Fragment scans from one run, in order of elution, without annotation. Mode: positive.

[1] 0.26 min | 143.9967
84.9594	78
120.9571	37
121.9660	100
125.0362	24
125.9826	24
128.0231	40
131.9631	19
141.0466	31

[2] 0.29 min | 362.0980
113.0162	19
115.0374	21
128.0446	26
133.0517	21
145.0462	25
146.9945	20
158.9971	24
177.0055	22
185.0637	20
191.0424	54
200.0430	70
203.0507	64
203.0732	21
209.0494	18
219.0152	37
231.0197	21
272.0634	28
273.0804	18
279.0315	20
281.0724	100
296.1013	20
362.1003	97

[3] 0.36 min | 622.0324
164.9925	4
183.9127	4
186.9670	5
191.9587	3
194.9720	3
223.8819	4
241.1625	4
244.9214	5
245.9436	7
246.9214	5
267.8578	3
274.9251	4
290.9362	4
291.9515	4
331.9093	3
393.9682	5
413.9755	11
475.9959	6
539.9951	4
548.7592	5
558.0280	11
622.0272	100

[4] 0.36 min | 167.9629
84.9602	28
105.9626	7
118.0403	7
123.0779	9
123.9749	9
125.9630	7
126.9913	7
128.9297	10
135.0674	22
148.9496	7
149.0825	7
149.9534	13
150.0916	100
151.0921	16
151.1335	7
167.9664	8

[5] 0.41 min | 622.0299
149.9553	6
206.9652	5
228.9152	6
243.9367	9
246.9389	3
263.9065	4
274.9390	5
285.9622	4
290.9592	4
378.3768	4
391.9836	4
393.9733	3
413.9744	5
415.9781	5
475.9890	5
478.0057	7
489.8018	3
494.0301	4
511.4009	4
540.0027	15
558.0248	7
622.0269	100

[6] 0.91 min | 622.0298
125.9952	5
167.9402	5
191.9576	5
206.9728	4
225.9301	6
226.9188	5
227.8752	4
228.9047	7
232.9234	5
245.9387	14
247.9330	5
266.9250	7
275.9281	4
287.9687	4
290.9271	8
352.9962	6
393.9648	5
411.8996	7
530.5076	6
540.0096	10
541.0187	7
622.0342	100

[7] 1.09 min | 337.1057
169.0835	8
183.0083	8
194.8828	5
215.9857	7
264.0223	4
273.8879	7
290.8739	8
294.8707	4
298.3614	5
308.9001	6
316.1385	6
317.9049	6
334.0968	8
335.2312	4
337.1040	100

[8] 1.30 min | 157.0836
87.9433	8
110.1016	8
111.8411	6
115.0754	8
120.9385	9
128.9496	6
141.9510	6
146.9668	8
150.9697	6
154.0328	8
157.0816	100

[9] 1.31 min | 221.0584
166.0779	7
185.0819	14
186.0916	23
187.0822	8
187.9943	5
200.8570	10
219.0403	6
221.0605	100

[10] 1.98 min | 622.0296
168.0025	3
173.0583	3
212.9102	3
241.9325	3
243.9366	5
245.9354	5
248.9243	4
329.9601	4
331.9599	7
413.9724	8
458.9586	3
475.9927	5
477.9897	5
487.1266	3
520.0035	3
527.9344	3
538.0981	3
540.0087	6
552.8097	4
602.5966	4
607.1731	5
622.0299	100

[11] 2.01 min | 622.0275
143.0224	6
163.0089	6
228.9192	11
247.9348	6
254.9260	13
265.0455	6
268.9211	14
285.9547	8
289.9436	5
303.0490	7
331.9369	6
350.0036	6
353.9471	6
373.9641	12
385.4410	6
409.0710	7
413.9828	6
464.8987	6
475.9951	6
477.9971	6
539.9952	15
622.0321	100

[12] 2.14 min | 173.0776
84.9526	15
92.9018	14
97.9887	12
103.0474	6
105.9708	15
109.9565	8
130.9668	10
132.0029	17
145.0635	12
145.9877	15
149.9381	25
150.0062	10
151.9353	10
153.9495	6
161.9843	14
167.9545	12
169.1556	10
173.0780	100

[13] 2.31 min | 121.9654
109.9427	12
121.9654	100

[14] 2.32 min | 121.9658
79.0498	7
98.9534	11
111.9361	8
114.9709	5
116.0017	6
121.9657	100

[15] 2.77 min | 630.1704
129.0591	12
153.0151	19
154.0210	9
177.0326	11
177.0555	13
303.0876	100
304.0897	22
325.0721	10
326.0094	8
331.1045	13
332.1020	8
337.0447	9
359.0454	16
377.0542	24
395.0688	19
396.0685	10
449.1426	15
465.1479	32
476.1136	35
477.1247	11
483.1165	11
630.1754	54

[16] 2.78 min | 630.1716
85.0276	13
147.0670	26
153.0175	66
177.0504	24
207.0709	12
251.0331	27
287.0448	18
293.0525	16
303.0139	14
303.0877	100
304.0304	15
311.9950	14
325.0814	14
331.2494	18
360.0474	13
377.0566	16
395.0543	20
449.1441	23
465.1526	29
476.1156	50
521.0876	13
630.1689	99

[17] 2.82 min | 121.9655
79.0523	7
121.9652	100

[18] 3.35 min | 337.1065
125.0299	4
190.8778	5
192.9981	5
193.9346	7
235.8485	5
255.1021	4
264.9649	6
292.0876	5
295.0716	5
297.0209	5
302.1267	4
303.1033	7
307.0930	6
311.0519	4
311.1145	6
314.2134	4
315.1317	4
315.8540	7
317.0722	4
334.9798	4
335.1718	10
337.1022	100

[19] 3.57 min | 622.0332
180.9740	4
221.9426	4
228.9114	4
245.9362	5
247.9328	4
290.9034	4
293.9009	4
307.1681	4
331.9527	4
349.0706	5
442.1454	4
477.9912	5
537.3022	4
538.6396	4
540.0110	11
548.5531	4
557.0702	4
557.9001	4
558.0065	7
563.0818	4
564.6393	4
622.0306	100

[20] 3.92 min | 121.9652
84.9265	5
121.9665	100

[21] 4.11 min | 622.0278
125.9922	5
148.9718	4
164.9535	4
168.9740	4
196.9583	4
204.9808	4
225.9968	5
226.9131	4
290.0070	4
334.9840	4
337.1028	4
370.0392	4
413.9841	6
456.8840	5
510.8759	5
524.7349	4
537.5283	5
540.0054	12
558.0002	4
565.2803	4
575.0854	5
622.0280	100

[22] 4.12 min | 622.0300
142.0164	5
182.9793	5
186.0087	6
212.9180	6
225.0800	5
229.9543	5
245.9354	8
285.9570	5
289.9447	5
304.9977	6
311.9464	6
328.3369	6
331.9497	9
371.9843	6
393.9676	7
413.9622	7
433.1260	5
455.9828	5
477.9955	15
540.0157	14
558.0190	9
622.0248	100

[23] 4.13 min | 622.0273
182.9680	5
204.9702	5
207.9727	5
244.9260	5
247.9341	13
250.9075	6
267.9597	9
269.9356	5
270.0827	7
287.9531	7
289.9327	6
330.9691	6
331.9490	5
333.9449	8
395.9727	6
438.3465	8
454.0749	5
455.9826	6
477.9795	7
542.9390	5
549.0100	5
622.0310	100

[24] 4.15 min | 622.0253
164.9615	8
193.9885	8
208.0877	6
248.9161	7
248.9684	6
267.9550	6
268.9185	6
269.9373	6
270.9346	9
285.9575	6
289.9465	9
312.9477	6
332.9391	7
347.9758	7
391.9674	7
393.9706	11
406.0045	8
415.9652	9
477.9980	22
540.0053	13
558.0259	9
622.0305	100

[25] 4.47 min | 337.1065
101.0051	5
170.0069	8
173.9742	5
199.8596	4
242.9630	4
255.0629	6
270.9164	5
277.0611	6
293.0270	8
294.8463	6
297.9264	6
312.9054	8
314.9028	5
315.9432	5
317.1104	8
321.0232	6
334.0410	4
335.0634	4
335.1290	6
335.1566	9
335.2412	5
337.1056	100

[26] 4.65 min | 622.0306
167.9966	7
195.9936	13
212.9409	14
242.9259	7
245.9266	6
247.9335	12
267.9449	7
269.9268	7
290.9258	7
306.8187	6
315.9340	7
381.9016	7
478.0056	6
487.8024	8
496.7120	6
501.2876	7
536.5208	11
540.0075	21
541.0125	9
603.2462	9
610.2698	10
622.0297	100

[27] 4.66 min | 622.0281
183.9499	8
206.9772	9
227.9313	7
242.9478	6
246.9219	8
247.9306	8
285.9605	7
303.9758	6
332.9340	6
333.9561	7
370.9479	7
375.9643	8
395.9713	6
409.0540	6
471.1153	7
497.9757	6
510.2520	12
523.1843	9
532.1688	7
540.0106	12
554.9358	8
622.0286	100

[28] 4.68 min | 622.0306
197.0139	5
247.9410	10
274.9306	5
311.9617	5
337.1903	4
349.7480	5
349.9727	7
351.9472	5
355.1890	4
356.9027	5
393.9659	6
407.2265	5
415.9934	6
427.9412	5
436.4757	7
447.3498	5
455.9848	12
473.8853	5
532.7773	5
540.9276	8
600.0418	5
622.0294	100

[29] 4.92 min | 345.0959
114.9717	3
143.1022	3
189.0463	4
191.0284	3
197.0831	3
211.0841	3
229.0546	5
253.9155	4
284.0617	3
285.0697	3
300.8499	3
312.0668	8
313.0663	13
315.0530	5
327.1497	3
327.2930	3
330.0760	20
331.0791	3
342.8238	3
343.1131	31
343.1771	3
345.0994	100

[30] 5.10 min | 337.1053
84.9570	5
169.9608	6
172.9843	7
174.0092	6
177.0662	5
178.0726	8
219.0909	6
237.1221	10
242.0399	6
252.9676	6
273.1085	7
274.8617	6
281.0036	6
297.9983	5
306.9492	5
311.8565	7
315.8361	6
315.8891	10
317.0255	7
333.0399	7
335.2218	7
337.1043	100

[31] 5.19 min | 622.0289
94.0740	11
185.9501	7
245.9397	12
250.0092	7
252.9318	14
284.8819	9
289.9379	8
359.3469	9
405.8679	9
409.0438	8
412.3779	15
489.4426	11
498.4831	8
500.4586	9
508.0062	8
520.4116	9
523.0394	12
526.5037	11
540.0142	13
542.8932	14
558.0062	11
622.0293	100

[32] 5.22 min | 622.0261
148.0600	9
227.0540	9
227.9179	9
245.9347	9
248.9199	9
312.0136	10
331.3769	9
352.9517	10
364.9589	9
373.9734	9
392.9850	9
436.9633	10
438.4015	9
451.9500	10
459.9368	10
464.8701	9
475.9839	9
498.3239	10
513.5500	10
539.9976	10
550.0673	10
622.0322	100

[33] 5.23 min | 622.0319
175.9090	6
186.9656	6
200.0217	6
245.9535	8
268.1085	6
287.9454	7
292.9218	7
340.3361	6
349.9696	6
393.9257	6
394.9320	6
438.9911	8
449.1990	7
455.9835	6
482.8172	9
539.9568	6
540.0076	16
555.9678	6
573.4123	8
590.4717	7
620.1555	8
622.0293	100

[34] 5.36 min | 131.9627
113.9610	8
121.9666	100
122.9678	19
123.9655	7
130.0103	12
131.9623	39

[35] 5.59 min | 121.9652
97.0298	4
112.9424	5
112.9678	4
118.0298	5
121.9660	100

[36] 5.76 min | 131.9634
121.9651	100
123.9616	4
131.9620	17

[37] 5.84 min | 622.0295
170.9939	11
185.9563	17
209.9642	13
212.9119	15
226.9464	10
232.9236	16
281.0552	8
287.9479	9
315.1223	9
319.8734	11
323.1465	35
327.9919	8
329.9716	10
331.9867	10
375.8139	10
393.9673	15
435.0028	9
488.4671	9
540.0037	26
543.0732	11
558.7383	12
622.0295	100

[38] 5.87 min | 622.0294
177.0533	8
265.9433	6
273.1067	9
278.9410	6
285.9512	7
337.9630	6
352.9056	7
357.9135	6
390.9021	7
393.9707	8
425.1824	10
443.9414	7
473.4873	9
485.7548	6
488.7575	9
495.9807	6
519.0500	12
534.4435	5
540.0118	14
545.3516	7
591.5467	8
622.0322	100

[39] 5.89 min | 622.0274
198.9986	12
212.9124	7
246.9201	8
250.0439	8
265.9403	7
289.9456	6
311.9231	7
332.9447	9
352.9426	8
353.9590	15
392.0028	7
394.9812	12
401.1837	8
413.9796	7
467.1234	7
475.4677	10
477.9821	16
502.6136	12
544.4197	11
558.0125	8
606.5250	11
622.0312	100

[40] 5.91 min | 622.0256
159.0085	12
162.0018	15
204.9708	12
205.9577	11
207.9446	12
287.9669	10
289.9962	10
290.9352	21
313.9335	17
360.9438	13
393.9814	12
415.9854	14
425.9205	15
426.7511	11
458.9776	12
534.0590	10
545.5037	10
556.9448	12
579.3758	13
579.4208	11
619.6683	14
622.0309	100

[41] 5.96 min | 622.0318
168.9715	10
185.9798	10
229.0146	8
232.9235	10
241.9896	14
245.9339	8
246.9225	11
249.0825	9
252.9313	17
289.9549	12
294.9085	9
325.9537	10
329.9548	8
352.9388	13
400.9183	8
458.4832	12
533.7403	10
540.0070	15
550.8718	9
557.9780	9
596.5096	9
622.0319	100

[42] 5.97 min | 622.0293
137.0952	6
177.0551	7
186.0074	6
207.9366	7
212.9153	7
212.9315	7
235.9764	6
244.9235	6
256.9974	7
268.2136	7
290.9270	8
368.7505	7
458.3394	6
478.0000	6
478.9497	7
514.6774	7
526.2259	6
541.0022	9
546.4392	8
558.8436	6
559.9886	11
622.0336	100

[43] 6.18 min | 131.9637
103.9555	6
113.0406	6
118.9843	7
119.9356	7
121.9649	100
122.9660	6
123.9615	10
131.9623	27

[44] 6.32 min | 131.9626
105.9407	10
113.9674	11
121.9658	100
123.9578	5
131.9627	16

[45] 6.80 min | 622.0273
140.0097	10
167.9671	9
225.9276	9
229.9145	16
248.9158	13
249.9019	8
268.9283	8
287.9457	9
289.9446	10
309.8011	11
309.9440	10
311.9547	10
316.9485	13
370.1310	9
393.9160	12
415.9941	10
457.8235	9
477.9822	12
495.5862	10
540.0118	15
575.0131	9
622.0253	100

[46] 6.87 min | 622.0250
157.0149	12
229.9505	10
236.9342	9
243.9406	9
264.8106	11
282.8932	12
324.3872	12
341.9137	13
349.9565	17
360.8836	10
383.1359	9
394.9672	10
395.9648	12
413.9933	13
468.5048	16
522.7986	15
540.0118	24
549.8817	9
558.0576	12
590.9736	11
598.6837	10
622.0239	100

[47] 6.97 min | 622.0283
148.9623	8
185.9486	13
244.9185	8
245.9435	18
264.9688	9
269.9964	8
273.0498	10
274.9177	8
299.9287	11
321.2104	8
333.9361	8
351.9580	12
356.9039	9
393.9753	13
398.9490	8
471.3753	8
475.9987	8
504.5508	9
540.8964	9
548.0068	8
611.2667	8
622.0350	100

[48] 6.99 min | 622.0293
141.9593	10
170.9704	11
173.0018	10
204.9751	11
223.9363	9
236.0173	9
245.9402	10
263.9650	11
289.9457	12
331.9613	11
333.9427	9
351.9559	17
421.8262	9
454.9270	9
508.3320	11
516.9076	9
527.8294	13
540.8578	15
562.0436	10
563.1443	10
575.9996	10
622.0292	100

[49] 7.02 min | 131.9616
90.9048	4
98.9442	4
121.9654	100
122.9675	6
123.9592	2

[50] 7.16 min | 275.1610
91.0589	10
124.0366	10
132.9675	10
160.9236	9
161.0105	9
171.1739	10
192.1112	8
199.0282	8
206.0485	7
218.9884	10
220.0753	11
228.1055	9
228.9006	8
233.8876	11
252.8825	10
268.9849	13
275.1647	100

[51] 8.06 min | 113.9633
81.9998	20
90.9442	23
91.0014	100
91.9988	58
98.0056	15
100.0061	14
100.9423	13
101.0055	17
102.0082	25
103.0100	30
103.9468	11
108.9595	9
113.9621	74

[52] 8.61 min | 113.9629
74.9376	11
81.9945	35
82.9943	6
90.9495	13
91.0020	100
91.9981	72
100.0063	34
100.9446	7
101.0028	14
108.9597	7
113.9638	46

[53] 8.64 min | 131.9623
103.9454	3
107.9418	2
113.9616	3
118.0339	3
121.9647	100
123.9662	7
131.9598	18

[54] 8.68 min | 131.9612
80.9381	2
107.9439	3
109.9411	4
121.0122	3
121.9648	100
123.9619	7
131.9608	16

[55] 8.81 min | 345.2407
185.1165	5
187.9722	9
189.0392	4
192.8627	5
194.8709	3
219.8592	6
221.0728	8
234.8639	5
243.9370	3
263.8209	4
278.8570	6
299.8661	7
300.8622	5
303.8703	10
305.9656	4
316.9250	7
321.8860	4
345.2430	100

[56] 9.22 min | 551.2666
123.9591	10
194.0339	10
197.0474	10
267.8436	8
320.0824	8
321.9257	14
326.1725	9
407.2270	10
408.2469	8
409.4786	8
446.8135	8
457.3667	8
461.2229	8
491.0915	10
493.3186	11
523.1964	10
523.2662	13
530.9962	21
533.2565	17
534.2590	21
549.2486	23
551.2709	100

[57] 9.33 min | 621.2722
403.1981	3
417.1667	4
419.1946	5
431.1865	5
433.1988	4
445.2087	5
446.2103	5
447.2155	5
448.2262	4
460.1925	5
461.1947	7
475.2124	5
503.2433	7
505.2236	5
519.2430	7
520.2496	8
521.2518	11
522.2579	5
547.2352	12
549.2439	5
593.2830	5
621.2700	100

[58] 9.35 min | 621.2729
197.1065	2
378.1788	3
389.1811	3
403.1935	3
418.1795	4
431.1899	7
433.2036	8
434.2125	3
447.2187	4
459.1799	3
461.2058	5
475.2069	3
505.2296	3
519.2063	3
519.2362	4
520.2483	3
521.2587	4
547.2292	12
548.2418	6
549.2524	5
593.2879	3
621.2712	100

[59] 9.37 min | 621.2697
141.0027	7
170.9446	6
228.9118	7
233.1180	9
249.9278	6
250.9193	6
309.9521	8
334.9375	6
403.1543	9
427.1408	7
433.2011	16
461.2260	6
463.2288	6
474.2115	7
475.2120	7
519.2391	9
521.2502	14
522.2618	7
547.8035	6
549.2814	7
550.2622	9
621.2712	100

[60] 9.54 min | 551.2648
113.9650	2
153.0008	1
193.0078	2
236.8551	1
392.6557	2
407.2261	2
421.2098	2
432.1952	2
433.1722	2
435.2173	2
445.2092	2
446.2144	2
460.2219	3
461.2317	3
522.2287	3
523.2842	3
531.9964	3
533.2510	11
534.2552	6
539.4872	2
545.9162	2
551.2651	100

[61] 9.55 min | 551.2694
227.1554	6
267.1177	6
314.1185	8
415.1632	6
420.0809	7
421.2395	17
435.2155	14
460.2372	6
461.2189	9
463.2152	14
464.2115	8
467.2230	6
478.2468	6
480.2486	6
499.5282	8
531.4869	6
531.9839	9
533.2476	22
533.2940	6
534.2667	10
535.2784	8
551.2698	100

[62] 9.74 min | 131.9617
80.9365	4
88.0308	4
119.9402	3
121.9151	3
121.9669	100
131.9612	39

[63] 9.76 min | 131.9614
80.9319	4
103.9498	2
121.9307	3
121.9660	100
122.9713	2
123.9615	3
125.9469	4
131.9625	13

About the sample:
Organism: Citrus sinensis
Instrument: maXis 4G
Preparation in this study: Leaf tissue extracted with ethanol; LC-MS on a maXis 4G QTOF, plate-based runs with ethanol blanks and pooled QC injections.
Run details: strain: Valencia orange; extract: ethanol; material: leaf
Title: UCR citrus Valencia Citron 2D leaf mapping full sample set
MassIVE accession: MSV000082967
